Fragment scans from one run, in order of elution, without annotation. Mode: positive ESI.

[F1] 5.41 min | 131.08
74.0606   56
84.9593   691
85.9489   101
86.9786   282
89.9582   905
100.9839   205
112.9869   724
113.9319   1000

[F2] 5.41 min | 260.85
149.9914   48
156.0371   120
174.9338   64
198.0658   50
199.0996   92
200.0645   73
201.0491   84
202.0868   52
214.0357   113
215.0431   185
216.0699   163
217.0788   103
218.0771   154
218.9698   304
225.2159   90
230.1098   43
231.1475   70
232.0532   68
233.0747   104
242.0560   497
243.1037   1000
244.1076   106

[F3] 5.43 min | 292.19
150.9605   42
166.9826   52
203.1123   43
204.0398   46
218.0773   66
230.1964   83
231.0396   51
232.1369   64
233.2388   64
246.0770   210
247.0421   107
248.1915   135
249.0801   76
256.0508   89
257.0899   65
260.0683   40
264.0884   66
273.2011   46
274.1101   1000
275.0015   429

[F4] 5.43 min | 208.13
138.0329   50
140.1454   49
148.0758   185
150.0319   74
162.0700   119
163.0954   51
164.1523   66
165.1408   60
166.0570   122
166.9450   52
176.1302   79
180.0360   164
181.1520   67
190.0472   1000
191.0069   173

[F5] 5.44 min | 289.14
151.0786   90
168.0849   852
169.1243   233
174.1861   40
226.1517   44
234.1324   271
235.1731   136
243.2106   71
244.1223   52
245.1530   68
252.1164   531
253.1470   234
261.1504   63
270.1488   1000
271.0758   855
272.0996   171

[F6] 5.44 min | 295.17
181.9590   105
231.0757   53
233.1774   57
234.9763   49
249.0802   138
250.1743   68
251.0534   150
259.0332   85
267.1772   44
276.2030   120
277.1421   1000
278.0681   184

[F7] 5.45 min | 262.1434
174.0771   56
176.0566   66
188.1270   64
190.1257   63
191.1348   62
202.0797   160
203.1752   43
215.0943   65
216.0719   193
217.0410   72
218.1862   243
219.1057   136
220.0381   89
226.1311   86
230.0248   64
232.2556   48
233.1206   52
234.1206   137
243.1953   49
244.0714   1000
244.9827   301
252.7951   76

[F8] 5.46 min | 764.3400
287.2911   76
316.7430   84
327.9546   99
336.7074   70
412.1822   72
413.3287   79
433.4668   123
487.0156   161
589.0613   74
661.3260   70
666.4052   78
682.0684   86
684.2480   142
706.2268   114
719.7727   149
721.1866   101
728.0104   102
745.6270   215
746.2007   1000
747.1081   546
748.1932   90
755.5795   83

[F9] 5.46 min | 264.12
178.1348   50
190.0259   62
204.0467   117
218.0783   207
220.0947   150
221.0282   65
222.1137   41
228.0434   71
232.0966   41
235.8910   108
246.1161   1000
247.1360   167
249.2622   47

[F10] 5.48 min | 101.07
58.9287   290
59.9069   1000
73.0403   125
74.0476   100
82.9231   450

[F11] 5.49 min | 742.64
285.0527   66
301.2803   85
361.1269   100
429.1274   58
563.3499   73
618.2874   68
662.2482   142
680.2261   113
688.1697   183
689.2433   65
690.1570   60
696.2445   128
698.1099   71
699.2473   231
706.3536   193
707.1851   71
710.6805   65
724.0253   987
725.1281   1000
725.9755   140
732.8563   261
734.0030   86

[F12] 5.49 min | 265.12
191.2200   64
203.1259   78
205.1449   65
219.0379   91
221.1152   217
229.2009   66
235.2036   45
237.1188   43
247.0546   1000
248.1252   125

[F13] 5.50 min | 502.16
438.2611   41
441.2560   40
442.2101   58
448.1162   68
449.1006   77
456.1489   46
457.2891   64
458.2778   107
466.1609   184
467.0005   305
483.2915   124
484.1021   1000
485.0355   358

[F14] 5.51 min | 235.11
162.9543   42
171.1711   48
175.0905   46
176.1838   66
177.0023   53
179.0097   254
189.1512   165
190.1921   128
191.1689   140
193.0707   109
203.0414   44
204.0441   47
204.9749   150
206.9259   125
217.0706   1000
218.0030   203
226.1088   67

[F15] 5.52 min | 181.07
120.9363   44
134.9017   177
136.9646   162
138.0752   71
139.0318   116
139.9176   43
148.9881   48
153.1422   100
163.0071   1000
164.1455   100

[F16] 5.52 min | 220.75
160.0371   58
161.0349   60
164.1467   64
174.0838   97
175.0711   115
176.0446   90
177.0504   132
178.0729   56
179.1562   70
191.0239   42
192.1153   90
193.1573   91
202.0157   434
203.0425   1000
204.1661   41
205.0312   62

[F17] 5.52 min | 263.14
149.9971   45
177.1073   42
201.1606   48
202.1322   46
203.0080   48
204.1187   80
205.1507   60
217.1088   223
218.1061   143
219.0370   213
221.0791   71
233.0537   55
235.0690   110
244.1470   111
245.0795   1000
246.0371   254
247.7742   42

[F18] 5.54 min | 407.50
328.0543   41
345.1798   63
346.1454   41
361.1220   74
362.1139   128
363.0319   121
364.1212   109
371.1096   160
372.0543   136
379.1956   62
389.0675   1000
390.1461   636
398.1244   57

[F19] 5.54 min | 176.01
74.0947   94
87.9724   45
88.9512   178
109.0262   117
125.8367   115
129.9255   769
130.9363   132
131.9825   88
132.9203   56
134.9862   89
140.1008   40
144.1162   186
147.1920   81
148.1135   304
158.0034   1000
159.2044   135

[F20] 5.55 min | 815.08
349.2513   82
462.8842   84
468.0662   201
528.1824   101
553.2480   111
566.0134   93
578.0563   98
598.1594   87
609.2092   235
632.5630   88
673.4787   100
707.1193   84
752.3494   98
753.4070   190
754.3438   110
770.9378   224
771.4937   150
778.7184   92
796.2509   1000
797.2506   619
802.7149   189
806.4214   129

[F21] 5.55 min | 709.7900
478.9139   63
497.1269   53
511.3677   119
522.4186   76
524.4485   111
538.1082   68
633.9241   78
635.4823   90
648.2540   76
655.3882   85
665.2645   180
666.1400   186
669.1983   107
673.1084   131
674.2175   141
680.8584   68
686.8965   101
691.0490   1000
691.6290   74
692.3093   424
693.3045   96
700.7071   103

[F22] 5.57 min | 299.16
164.1428   50
180.0639   54
217.0993   41
220.0577   46
235.0925   42
239.0445   47
253.1214   554
254.0575   62
255.1568   113
263.0815   112
267.1473   53
271.1871   67
280.1929   194
281.0460   1000
281.9553   225

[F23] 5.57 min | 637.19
284.2999   63
295.1102   61
484.1130   45
513.1102   47
550.1572   43
561.1638   49
574.0937   66
575.1888   77
591.3239   44
592.0127   55
593.3076   229
594.0734   40
600.4431   60
601.2648   68
602.0809   150
605.5420   54
606.1784   56
618.1755   290
619.0042   1000
619.6232   116
620.2079   150
627.9948   58

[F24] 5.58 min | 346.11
229.0708   59
282.2295   46
284.0722   78
285.1256   57
286.0880   71
300.1822   147
301.0855   133
302.1538   145
310.1151   91
311.0537   160
318.2874   56
327.0736   129
328.0285   1000
328.9886   460

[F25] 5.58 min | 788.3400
381.1638   84
450.0116   120
461.0887   108
496.0394   116
526.5743   68
619.2380   95
643.8625   81
699.5503   158
712.7877   106
727.1397   61
734.4360   161
744.1021   72
750.2155   65
751.8553   131
752.9389   197
753.4595   73
756.7327   164
766.8357   62
769.5122   107
770.1141   1000
771.2055   213
773.1855   225

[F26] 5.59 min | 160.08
88.0452   62
97.9382   121
100.0271   246
102.0715   61
103.0077   70
103.9131   43
114.0496   176
116.0588   101
118.0336   146
128.1181   94
131.9301   173
141.9746   1000
142.9920   848
145.0819   80

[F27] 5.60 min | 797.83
292.0717   156
420.0904   111
425.0182   148
439.0139   149
460.1433   122
524.8810   124
528.7566   190
533.1560   122
594.0060   119
667.3041   259
681.1946   166
692.1342   159
699.1016   120
704.3253   117
743.0764   158
753.2033   550
761.7153   154
765.4577   158
775.6520   201
778.6861   360
779.2196   1000
780.1179   594

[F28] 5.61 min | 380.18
316.1044   64
318.2884   77
319.0984   52
334.2234   138
335.1539   48
336.1840   132
344.1068   125
345.0518   84
352.0755   44
362.1075   1000
363.0243   232

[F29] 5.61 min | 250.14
98.0336   62
164.1389   41
190.1439   73
190.9386   64
192.1673   56
204.0832   230
206.1110   163
208.0103   88
222.2129   62
232.1154   1000
233.0145   218

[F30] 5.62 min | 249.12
98.0992   49
175.1087   51
176.1089   50
187.0759   75
189.0544   113
190.1844   62
203.0684   386
204.1381   169
204.9975   121
206.2009   89
207.1275   54
219.0238   58
220.0420   42
220.9962   127
230.0464   139
231.0615   1000
232.0788   218
239.7909   88

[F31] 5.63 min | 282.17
192.1369   47
209.1929   41
210.1233   46
218.1217   47
220.0886   54
222.1994   104
236.1004   159
237.0712   82
238.0913   140
246.2117   100
247.1610   60
250.0417   57
254.0622   59
263.0731   46
264.0488   1000
265.1151   185
272.8089   40

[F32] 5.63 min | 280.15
164.0397   85
181.0863   59
182.0400   51
204.1854   53
205.9945   52
216.1633   41
218.1515   61
220.0544   87
221.0760   55
222.0927   554
234.0976   181
235.1619   62
236.1066   151
238.0044   48
244.1303   97
248.1057   46
252.0315   76
261.2427   57
262.0624   1000
262.9986   122

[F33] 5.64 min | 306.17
216.9628   60
226.0944   47
244.1927   66
245.1081   90
246.1699   145
247.1235   43
248.2122   56
260.2399   199
261.0621   108
262.1106   184
263.1559   100
270.0517   124
271.0095   70
274.2789   75
278.0122   55
287.1129   176
288.1635   1000
289.0387   492

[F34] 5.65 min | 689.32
295.0032   48
342.2393   57
371.1706   64
424.3787   46
505.3429   81
516.1266   49
591.2053   46
599.0892   57
601.2776   48
628.3720   56
643.5764   65
645.0580   259
645.6702   60
653.4466   142
654.1725   208
657.2862   57
664.2829   141
669.9958   87
671.0206   1000
672.0834   201
672.8925   86
678.7661   90

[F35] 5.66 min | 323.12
261.0613   46
263.0865   78
276.1069   44
277.0794   181
278.2109   53
279.0752   111
287.0402   62
291.0867   42
295.0963   44
304.1174   71
305.0460   1000
306.0731   211

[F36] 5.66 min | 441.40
379.0887   60
380.0960   52
394.9520   93
396.0793   46
397.1420   73
405.0306   142
406.0487   84
423.0780   1000
424.0401   447
425.1783   71

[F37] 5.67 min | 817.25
315.1786   116
378.3279   86
479.3176   78
556.1992   87
561.3510   105
581.2675   140
582.1392   107
678.2254   111
693.3273   113
699.1425   73
729.4940   214
737.1021   403
747.8392   75
755.6160   195
770.3795   104
773.3735   411
782.3203   117
788.7305   150
799.0728   1000
799.9692   247
803.1342   150
808.2245   82

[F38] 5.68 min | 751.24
283.7882   124
309.1789   122
325.1017   102
407.2373   108
532.2512   103
586.9744   142
614.0529   116
645.0779   139
685.1498   110
690.2255   168
696.9792   223
704.9043   105
710.7110   314
715.8710   114
716.4164   109
720.1623   198
721.0185   123
728.8852   178
732.3134   296
733.1944   1000
734.2710   148
741.2552   281

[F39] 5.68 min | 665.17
415.2097   73
549.0797   62
557.2277   81
558.3912   59
575.1794   64
582.9912   73
586.0604   87
592.2200   73
602.8058   111
605.2415   95
618.9871   70
620.6909   76
621.2936   132
621.8567   61
628.9014   174
629.5761   80
630.1121   65
646.2695   95
647.0723   1000
647.9517   227
648.4834   86
656.4862   96

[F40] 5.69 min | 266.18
180.0215   75
184.0749   65
204.2543   131
206.1155   121
219.9825   177
222.0438   175
224.1556   54
230.0764   71
231.1191   48
238.0336   46
248.0466   1000
248.9856   131
256.9041   55

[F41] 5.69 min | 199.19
81.9461   46
83.1100   86
84.0862   103
95.9870   42
97.0205   78
97.9913   70
107.8504   44
111.0250   87
139.1281   104
142.9658   54
153.0842   178
153.9594   56
157.1786   50
157.9369   391
162.9945   186
166.9571   109
169.1719   51
170.9964   72
181.0428   1000
182.0971   164
189.9443   71
199.1875   905

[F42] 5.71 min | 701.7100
337.0919   54
408.3749   60
535.3399   49
547.2046   64
558.5745   60
612.0123   68
612.9808   71
613.8766   104
622.0788   90
638.6928   67
648.3347   121
655.1276   96
656.6919   104
657.2575   88
658.2393   77
665.0643   92
666.2818   88
669.2861   66
683.1012   742
684.0195   1000
685.1109   144
692.4876   236

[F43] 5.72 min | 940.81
305.3643   141
420.2798   254
453.4320   178
496.1385   152
573.1817   204
662.2156   162
715.9995   304
735.9158   157
796.4863   181
797.1340   246
801.5909   206
824.6701   149
844.9290   144
852.0963   320
878.2698   144
879.3482   203
896.3134   198
909.5634   179
915.9815   349
916.5744   248
922.0923   1000
922.6439   142

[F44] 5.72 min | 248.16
136.0188   140
158.9893   74
159.9568   44
177.0625   73
188.1947   41
189.1306   104
201.1680   75
202.1280   112
203.0801   284
204.0898   107
206.0354   79
219.0401   135
230.0792   1000
231.0138   212

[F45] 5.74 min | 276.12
202.1423   57
204.0404   41
214.0164   60
216.1487   128
217.1219   91
230.0981   180
231.0411   55
232.0982   235
233.1472   53
240.1607   91
246.1750   59
248.1386   94
257.0848   80
258.1138   1000
259.0448   240
261.0655   49

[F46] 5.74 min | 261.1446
85.9696   179
132.0364   540
201.0648   48
215.1891   103
216.0978   75
217.1640   139
218.0804   46
219.0374   1000
232.9716   50
242.2048   57
243.0597   684
244.0464   372
261.1469   161

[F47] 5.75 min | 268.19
156.0017   67
190.1073   89
208.0704   92
222.0656   161
222.9986   51
224.2077   49
232.0679   54
236.0826   44
240.1679   49
250.0994   1000
250.9465   124

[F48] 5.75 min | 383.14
319.0569   52
321.1820   53
336.9502   107
339.2240   131
346.9745   111
355.0826   48
365.0926   1000
366.1746   282
374.2802   53

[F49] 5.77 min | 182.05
123.0137   51
126.0626   44
134.0556   275
136.1629   124
137.0759   63
138.0572   116
140.0622   302
150.1114   68
154.0382   268
163.1326   123
164.0560   1000
164.8744   407

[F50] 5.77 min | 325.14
261.1325   49
263.0430   50
268.0741   316
269.1057   425
279.1685   153
280.2007   80
281.1337   105
289.0973   73
307.0685   1000
308.0449   197
315.9107   50

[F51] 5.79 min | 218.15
158.0496   55
162.0911   53
167.9886   118
172.0265   1000
174.2118   41
176.0749   68
185.9781   79
190.1684   79
200.0020   985
201.0303   136
203.0543   50

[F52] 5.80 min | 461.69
330.0595   64
399.0699   72
400.2537   64
401.2154   62
414.9918   51
416.1432   71
417.2072   167
418.1072   116
425.0809   101
426.1177   148
426.8539   135
443.1241   1000
444.1512   771
445.1257   89

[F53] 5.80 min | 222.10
101.9868   42
130.0042   74
148.0186   349
164.0508   71
166.0784   49
174.9982   73
176.0131   162
178.1337   314
179.1435   53
180.0478   60
193.0731   41
194.0570   95
203.1151   146
204.0498   1000
204.9688   121
207.1886   80
212.9414   48

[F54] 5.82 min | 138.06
56.0259   49
58.0333   105
69.0546   147
69.9675   44
71.9606   396
81.9167   183
93.9983   217
95.8908   955
96.9466   594
99.8838   47
109.0307   72
109.8581   627
111.0175   1000
117.0006   61
119.8522   973
121.0480   473
123.1237   121

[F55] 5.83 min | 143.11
97.0002   272
101.9099   43
107.0128   250
124.9881   1000

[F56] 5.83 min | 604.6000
205.1877   58
206.0028   47
384.1673   53
420.1876   50
485.0965   44
488.4231   48
506.2299   58
517.2081   51
525.2736   58
550.7339   70
551.9860   62
558.1594   97
560.2648   228
561.2750   76
568.2336   201
569.0823   192
569.8792   60
572.3207   64
573.1763   54
586.0598   1000
587.1680   719
594.7070   65

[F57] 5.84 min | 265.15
203.1314   45
205.0751   128
219.2173   70
221.1460   354
229.1565   51
237.1878   66
247.0488   1000
248.1432   141

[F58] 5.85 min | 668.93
205.0337   111
427.1855   53
449.3196   77
464.3562   56
465.0913   51
494.9821   57
523.2126   49
549.2578   61
578.1707   69
580.0467   49
606.4492   46
607.0959   108
624.2263   152
625.0096   101
625.8560   84
631.9061   97
633.0833   86
650.1183   1000
651.0260   708
651.5450   92
652.0926   91
659.4133   48

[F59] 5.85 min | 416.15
353.1012   43
354.2513   68
356.1656   58
370.1588   66
371.2510   73
372.1842   93
380.0827   135
381.0241   152
397.2888   100
398.0753   1000
398.9989   373

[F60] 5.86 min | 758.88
372.2408   148
447.3935   97
500.0994   105
536.1064   106
548.7828   109
554.2352   224
555.1489   180
563.2838   148
609.8941   147
613.0945   371
688.2404   156
697.0920   218
704.2023   160
705.9697   95
714.1740   339
715.2427   359
721.4697   96
722.2446   168
723.0544   197
740.0294   975
741.2611   1000
750.0581   220

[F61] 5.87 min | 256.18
196.0123   62
210.1970   105
212.0674   124
220.1269   65
228.1822   48
238.0778   522
239.0135   1000

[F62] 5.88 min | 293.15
136.0860   46
154.0656   50
204.0799   43
231.0868   52
233.1008   72
234.1219   49
246.0922   45
247.1456   159
248.1103   78
249.2108   109
257.0633   58
263.1800   230
265.1387   112
274.1566   133
275.1057   1000
276.0698   165

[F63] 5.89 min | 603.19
188.0140   71
205.1131   160
412.2845   46
447.1324   52
507.2440   59
524.2090   52
528.3453   93
539.1816   68
541.3339   84
549.1090   46
558.2463   125
559.0853   255
567.0797   198
568.1670   129
570.9705   48
572.1586   51
575.2043   53
584.1697   172
585.0132   1000
586.1332   285
593.8726   58
594.6785   78

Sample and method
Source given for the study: Coral reef sea water
Mass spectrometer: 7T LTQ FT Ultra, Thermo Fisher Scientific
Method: reverse phase LC, positive ESI, FT-ICR
Material: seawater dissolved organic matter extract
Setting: near-shore hard bottom reef
Treatment: off reef seawater
Project: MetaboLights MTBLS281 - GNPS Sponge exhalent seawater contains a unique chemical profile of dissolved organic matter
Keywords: Coral reef sea water
MassIVE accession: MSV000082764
